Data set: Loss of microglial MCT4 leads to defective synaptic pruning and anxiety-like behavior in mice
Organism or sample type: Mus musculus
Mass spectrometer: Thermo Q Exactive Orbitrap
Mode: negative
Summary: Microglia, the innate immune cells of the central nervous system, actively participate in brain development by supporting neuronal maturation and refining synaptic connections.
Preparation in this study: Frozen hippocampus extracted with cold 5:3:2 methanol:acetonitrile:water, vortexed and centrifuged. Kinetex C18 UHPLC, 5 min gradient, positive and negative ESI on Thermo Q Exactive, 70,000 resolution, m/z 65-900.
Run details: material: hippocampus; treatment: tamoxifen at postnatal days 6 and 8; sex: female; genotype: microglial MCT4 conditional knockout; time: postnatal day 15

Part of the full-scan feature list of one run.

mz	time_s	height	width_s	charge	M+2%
394.935	48	3.1e4	4	-	-
736.864	48	2.9e4	2	-	-
684.872	48	2.7e4	2	-	-
764.918	48	2.7e4	2	-	-
804.853	48	2.7e4	2	-	-
728.879	48	2.5e4	2	-	-
602.871	48	2.5e4	3	-	-
794.908	48	2.4e4	2	-	-
588.894	48	2.3e4	2	-	-
714.862	48	2.2e4	2	-	-
632.901	48	2.0e4	2	-	-
834.842	48	1.9e4	2	-	-
698.930	48	1.8e4	2	-	-
810.882	48	1.8e4	2	-	-
918.802	48	1.8e4	2	-	-
474.902	48	1.7e4	4	-	-
574.877	48	1.3e4	2	-	-
97.976	48	1.2e4	2	-	-
187.000	48	1.1e4	3	-	-
902.830	48	1.1e4	2	-	-
406.916	48	8.8e4	4	-	-
490.914	48	7.2e4	3	-	-
156.983	48	7.0e4	4	-	-
156.984	48	6.9e4	3	-	-
616.885	48	6.5e4	3	-	-
548.899	48	5.6e4	2	-	-
534.884	48	5.0e4	2	-	-
654.862	48	4.3e4	3	-	-
640.846	48	3.9e4	4	-	-
722.849	48	3.1e4	3	-	-
506.889	48	2.9e4	3	-	-
572.859	48	2.9e4	3	-	-
780.892	48	2.6e4	2	-	-
738.822	48	2.6e4	2	-	-
618.885	48	2.6e4	2	-	-
752.838	48	2.6e4	2	-	-
558.903	48	2.3e4	3	-	-
113.992	48	2.2e4	4	-	-
646.875	48	2.2e4	2	-	-
632.859	48	2.1e4	2	-	-
